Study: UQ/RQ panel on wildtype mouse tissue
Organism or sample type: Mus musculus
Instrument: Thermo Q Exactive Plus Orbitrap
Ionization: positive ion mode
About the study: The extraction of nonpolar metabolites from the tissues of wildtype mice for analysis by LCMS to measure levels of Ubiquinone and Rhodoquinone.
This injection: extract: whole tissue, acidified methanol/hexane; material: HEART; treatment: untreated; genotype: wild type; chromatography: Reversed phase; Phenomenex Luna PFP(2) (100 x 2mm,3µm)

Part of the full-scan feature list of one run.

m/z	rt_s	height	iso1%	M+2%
814.643	564	1.2e4	-	-
813.619	564	1.3e4	-	-
855.653	564	1.1e4	-	-
916.700	564	1.1e4	-	-
951.677	564	1.7e4	-	-
905.641	564	1.7e4	-	-
811.579	564	1.3e4	-	-
787.591	564	1.3e4	-	-
774.579	564	1.2e4	-	-
892.693	564	2.1e4	-	-
710.513	564	1.4e4	-	-
949.663	564	1.3e4	-	-
929.709	564	1.3e4	-	-
864.626	564	1.2e4	-	-
802.596	564	1.2e4	-	-
945.720	564	1.2e4	-	-
686.407	565	2.7e4	-	-
943.719	565	1.9e4	-	-
863.621	565	1.8e4	-	-
967.663	565	1.6e4	-	-
929.690	565	1.5e4	-	-
836.580	565	1.5e4	-	-
862.598	565	1.3e4	-	-
730.563	565	1.3e4	-	-
814.662	565	1.2e4	-	-
953.729	565	1.2e4	-	-
648.472	565	1.1e4	-	-
639.421	565	1.7e4	-	-
810.553	565	1.5e4	-	-
898.754	565	2.1e4	-	-
679.473	565	1.8e4	-	-
647.468	565	1.4e4	-	-
906.646	565	1.3e4	-	-
645.498	565	1.2e4	-	-
693.466	565	1.6e4	-	-
633.453	565	1.2e4	-	-
649.438	565	2.0e4	-	-
887.701	566	1.4e4	-	-
632.638	566	1.3e4	-	-
710.508	566	1.1e4	-	-
865.675	566	1.6e4	-	-
649.445	566	1.8e4	-	-
925.724	566	1.3e4	-	-
635.460	566	1.8e4	-	-
727.463	566	1.6e4	-	-
633.459	566	1.3e4	-	-
834.599	566	1.2e4	-	-
945.724	566	1.2e4	-	-
753.511	567	1.6e4	-	-
732.546	567	1.4e4	-	-
614.491	567	1.7e4	-	-
837.584	567	1.1e4	73	-
810.568	567	1.1e4	-	-
773.447	567	2.8e4	-	-
879.600	567	2.7e4	-	-
686.410	567	2.5e4	-	-
938.730	567	2.4e4	-	-
905.630	567	2.3e4	-	-
949.652	567	2.1e4	-	-
861.603	567	2.0e4	-	-
855.650	567	1.7e4	-	-
887.716	567	1.5e4	-	-
889.644	567	1.4e4	-	-
940.742	567	1.4e4	-	-
928.721	567	1.4e4	-	-
701.413	567	1.3e4	-	-
799.585	567	1.2e4	-	-
846.623	567	1.2e4	69	-
947.713	567	1.2e4	-	-
845.615	567	1.1e4	-	-
797.541	567	1.1e4	-	-
723.510	567	2.0e4	48	-
866.683	567	1.2e4	-	-
746.558	568	1.1e4	-	-
693.472	568	1.4e4	-	-
836.576	568	1.5e4	-	-
906.648	568	1.4e4	-	-
880.607	568	1.4e4	-	-
840.659	568	1.2e4	-	-
707.489	569	1.2e4	-	-
690.523	569	1.1e4	-	-
951.681	569	1.7e4	51	-
866.688	569	1.2e4	-	-
605.417	569	2.3e4	-	-
887.700	569	1.7e4	-	-
899.734	569	1.5e4	-	-
949.642	569	1.5e4	-	-
967.682	569	1.5e4	-	-
889.652	569	1.5e4	-	-
793.569	569	1.4e4	-	-
666.460	569	1.3e4	-	-
944.717	569	1.2e4	-	-
843.694	569	1.2e4	-	-
969.716	569	1.2e4	-	-
617.468	569	1.1e4	-	-
751.523	569	1.6e4	-	-
924.771	569	1.6e4	-	-
642.513	569	1.5e4	-	-
647.473	569	1.5e4	-	-
880.623	569	1.5e4	-	-
801.597	569	1.4e4	-	-
841.686	569	1.3e4	-	-
797.532	569	1.2e4	-	-
737.552	569	2.6e4	-	-
679.481	569	1.9e4	-	-
660.492	569	1.5e4	-	-
661.494	569	1.4e4	-	-
633.460	569	1.4e4	-	-
750.525	570	1.7e4	-	-
757.455	570	1.2e4	-	-
941.722	570	1.8e4	-	-
614.490	570	1.5e4	-	-
839.647	570	1.1e4	-	-
865.682	570	2.0e4	-	-
841.683	570	1.6e4	67	-
908.684	571	2.8e4	-	-
871.728	571	2.4e4	-	-
934.703	571	2.2e4	-	-
931.684	571	2.0e4	-	-
611.354	571	1.7e4	-	-
858.669	571	1.7e4	57	-
928.717	571	1.6e4	-	-
940.742	571	1.6e4	-	-
887.708	571	1.6e4	-	-
699.408	571	1.5e4	-	-
889.661	571	1.5e4	-	-
926.708	571	1.4e4	-	-
732.551	571	1.3e4	-	-
916.701	571	1.2e4	-	-
813.612	571	1.2e4	-	-
929.701	571	1.5e4	-	-
801.602	571	1.4e4	66	-
757.465	571	1.2e4	-	-
793.571	571	1.2e4	-	-
951.691	571	1.5e4	-	-
889.648	571	1.3e4	-	-
899.745	571	1.3e4	-	-
786.597	571	1.2e4	-	-
846.625	571	1.2e4	-	-
901.692	571	1.2e4	-	-
969.720	571	1.1e4	-	-
686.410	571	2.6e4	-	-
898.754	571	2.5e4	-	-
835.571	571	2.4e4	-	-
886.702	571	2.4e4	-	-
917.712	571	2.3e4	-	-
915.707	571	2.0e4	-	-
619.428	571	1.6e4	-	-
817.472	571	1.5e4	-	-
927.724	571	1.4e4	-	-
747.527	571	1.3e4	-	-
670.425	571	1.2e4	-	-
648.468	571	1.2e4	-	-
810.565	571	1.1e4	-	-
914.737	571	1.6e4	-	-
639.416	571	1.5e4	-	-
721.496	571	1.3e4	-	-
767.532	571	1.1e4	-	-
927.708	571	1.9e4	-	-
857.663	572	1.6e4	-	-
716.553	572	1.5e4	-	-
701.402	572	1.4e4	-	-
945.728	572	1.2e4	-	-
901.679	572	1.2e4	-	-
633.451	572	1.4e4	-	-
672.531	572	2.1e4	-	-
796.535	572	1.3e4	-	-
660.493	572	1.4e4	-	-
701.412	572	1.4e4	-	-
605.530	573	2.1e4	-	-
727.464	573	1.5e4	48	-
810.554	573	1.4e4	-	-
787.587	573	1.3e4	-	-
633.463	573	1.3e4	-	-
693.471	573	1.7e4	-	-
661.502	573	1.2e4	-	-
879.607	573	2.0e4	-	-
887.689	573	1.1e4	-	-
655.382	573	1.6e4	-	-
940.748	573	1.8e4	-	-
791.548	573	1.8e4	-	-
926.690	573	1.5e4	-	-
932.685	573	1.2e4	-	-
929.715	573	1.1e4	-	-
773.446	574	2.5e4	-	-
677.480	574	2.0e4	-	-
872.748	574	1.2e4	-	-
929.696	574	1.1e4	-	-
841.681	574	1.7e4	-	-
614.486	574	1.6e4	-	-
941.721	574	1.5e4	-	-
732.554	574	1.3e4	-	-
967.664	574	1.3e4	-	-
847.630	574	1.1e4	-	-
642.511	574	1.6e4	-	-
924.746	574	1.4e4	-	-
614.481	574	1.2e4	-	-
801.599	574	1.9e4	56	44
915.704	574	1.8e4	-	-
887.706	574	1.5e4	-	-
799.584	574	1.3e4	-	-
757.453	574	1.1e4	-	-
951.683	574	1.9e4	-	-
931.682	574	1.8e4	-	-
810.570	574	1.2e4	-	-
643.370	574	1.2e4	-	-
859.693	574	1.1e4	-	-
918.709	575	2.0e4	-	-
701.402	575	1.6e4	-	-
810.553	575	1.4e4	-	-
880.596	575	1.4e4	-	-
837.587	575	1.4e4	-	-
817.596	575	1.4e4	-	-
945.729	575	1.3e4	-	-
862.604	575	1.3e4	-	-
846.626	575	1.3e4	-	-
705.507	575	1.1e4	-	-
905.633	575	2.6e4	-	-
814.643	575	1.5e4	-	-
889.646	575	1.5e4	68	-
788.602	575	1.3e4	-	-
899.728	575	1.2e4	-	-
858.665	575	1.6e4	-	-
792.571	575	1.1e4	-	-
914.729	576	1.5e4	-	-
727.466	576	1.2e4	45	-
836.580	576	1.6e4	-	-
732.547	576	1.2e4	-	-
730.564	576	1.2e4	-	-
891.690	576	2.7e4	-	-
858.673	576	1.5e4	-	-
788.615	576	1.3e4	-	-
902.697	576	1.2e4	-	-
811.571	576	1.1e4	-	-
616.587	576	2.8e4	-	-
920.720	576	2.5e4	-	-
621.436	577	2.6e4	-	-
914.741	577	1.6e4	-	-
639.411	577	1.5e4	-	-
753.513	577	1.4e4	-	-
926.734	577	1.1e4	-	-
748.544	577	1.1e4	-	-
920.728	577	2.8e4	-	-
871.721	577	2.8e4	-	-
868.706	577	2.5e4	-	-
881.653	577	2.5e4	87	-
632.648	577	2.2e4	-	-
927.707	577	2.0e4	-	-
934.707	577	2.0e4	-	-
865.675	577	1.8e4	-	-
633.453	577	1.4e4	-	-
787.588	577	1.4e4	-	-
944.724	577	1.3e4	-	-
969.717	577	1.3e4	-	-
872.740	577	1.3e4	-	-
813.610	577	1.3e4	-	-
687.399	577	1.2e4	-	-
837.596	577	1.1e4	-	-
908.690	577	2.2e4	-	-
905.636	577	1.7e4	-	-
940.755	577	1.4e4	-	-
938.734	577	2.2e4	-	-
857.665	577	1.6e4	-	-
619.434	577	1.5e4	-	-
926.709	577	1.5e4	-	-
701.412	577	1.4e4	-	-
801.602	577	1.4e4	-	-
928.725	577	1.4e4	-	-
951.675	577	1.3e4	-	-
967.678	577	1.3e4	-	-
793.570	578	1.4e4	-	-
611.616	578	1.2e4	-	-
799.599	578	1.1e4	-	-
866.701	578	1.1e4	-	-
600.471	578	2.0e4	-	-
751.519	578	1.5e4	-	-
887.707	578	1.5e4	-	-
880.606	578	1.4e4	-	-
704.516	578	1.2e4	-	-
855.650	578	1.2e4	-	-
814.660	578	1.1e4	-	-
943.719	578	1.4e4	-	-
817.471	578	1.8e4	-	-
666.637	578	1.5e4	-	-
683.434	578	1.4e4	-	-
941.731	578	1.4e4	-	-
629.500	578	1.1e4	-	-
716.551	578	1.4e4	-	-
810.566	578	1.2e4	-	-
605.418	578	2.0e4	-	-
661.499	578	1.3e4	-	-
647.465	578	1.1e4	-	-
619.426	579	1.3e4	-	-
866.685	579	1.2e4	-	-
731.549	579	1.1e4	-	-
774.578	579	1.1e4	-	-
861.605	579	1.4e4	-	-
949.648	579	1.3e4	-	-
841.680	579	1.5e4	-	-
799.584	579	1.2e4	-	-
659.512	579	1.1e4	-	-
666.640	579	1.3e4	-	-
631.552	579	2.5e4	-	-
699.400	579	1.4e4	-	-
940.743	579	1.2e4	-	-
924.751	579	1.1e4	-	-
647.476	579	1.4e4	-	-
621.439	580	2.5e4	-	-
865.678	580	1.7e4	-	-
918.702	580	1.7e4	-	-
905.637	580	1.5e4	-	-
814.643	580	1.4e4	-	-
753.513	580	1.2e4	-	-
726.466	580	1.2e4	-	-
688.526	580	1.6e4	-	-
614.490	580	1.5e4	-	-
811.578	580	1.1e4	-	-
927.715	580	1.5e4	-	-
721.494	580	1.2e4	-	-
914.733	580	1.5e4	-	-
836.583	580	1.3e4	-	-
899.725	580	1.1e4	-	-
669.624	580	1.2e4	-	-
762.562	580	1.1e4	-	-
727.462	581	1.5e4	-	-
796.532	581	1.5e4	-	-
934.699	581	1.4e4	-	-
753.503	581	1.2e4	-	-
661.490	581	1.2e4	-	-
917.713	581	2.7e4	50	-
887.715	581	1.5e4	-	-
861.597	581	1.3e4	-	-
931.673	581	1.3e4	-	-
945.723	581	1.2e4	-	-
686.402	581	2.1e4	-	-
619.428	581	1.2e4	-	-
881.663	581	1.5e4	-	-
677.482	581	1.3e4	-	-
679.478	581	2.0e4	-	-
611.620	581	1.2e4	-	-
608.391	582	1.6e4	-	-
611.349	582	1.3e4	-	-
886.714	582	1.2e4	-	-
650.437	582	1.5e4	56	-
798.528	582	1.6e4	-	-
868.714	582	1.6e4	-	-
767.533	582	1.5e4	-	-
866.672	582	1.3e4	-	-
613.349	582	1.2e4	-	-
832.609	582	1.8e4	-	-
652.440	582	1.7e4	51	-
638.654	582	1.4e4	-	-
914.755	582	1.1e4	-	-
845.694	582	2.9e4	-	-
804.581	582	1.6e4	-	-
842.678	582	1.4e4	-	-
749.541	582	1.2e4	-	-
814.537	582	2.5e4	-	-
949.552	582	2.2e4	-	-
869.470	582	1.5e4	-	-
621.427	582	1.3e4	-	-
745.557	583	2.8e4	64	-
606.794	583	2.2e4	-	-
845.435	583	2.2e4	-	-
735.572	583	1.8e4	-	-
821.603	583	1.7e4	-	-
814.651	583	1.4e4	-	-
669.420	583	1.2e4	-	-
647.503	583	1.2e4	-	-
871.478	583	1.2e4	-	-
755.582	583	1.2e4	-	-
689.725	583	2.2e4	-	-
937.540	583	2.2e4	81	-
851.472	583	2.0e4	-	-
763.606	583	1.6e4	-	-
936.550	583	1.5e4	-	-
635.766	583	1.4e4	-	-
662.723	583	1.4e4	-	-
708.695	583	1.3e4	-	-
849.618	583	1.3e4	-	-
841.663	583	1.3e4	-	-
718.542	583	1.2e4	-	-
621.756	583	2.7e4	-	-
863.493	583	1.2e4	-	-
801.474	583	1.2e4	-	-
692.921	583	1.1e4	-	-
647.674	583	2.4e4	-	-
636.765	583	2.0e4	-	-
626.778	583	1.9e4	-	-
612.721	583	1.9e4	-	-
691.731	583	1.7e4	-	-
620.762	583	1.6e4	-	-
856.602	583	1.4e4	-	-
861.483	583	1.1e4	-	-
658.693	583	2.7e4	-	-
657.991	583	2.1e4	-	-
758.437	583	1.8e4	-	-
726.690	583	1.8e4	53	55
607.785	583	1.7e4	-	-
680.689	583	1.7e4	-	-
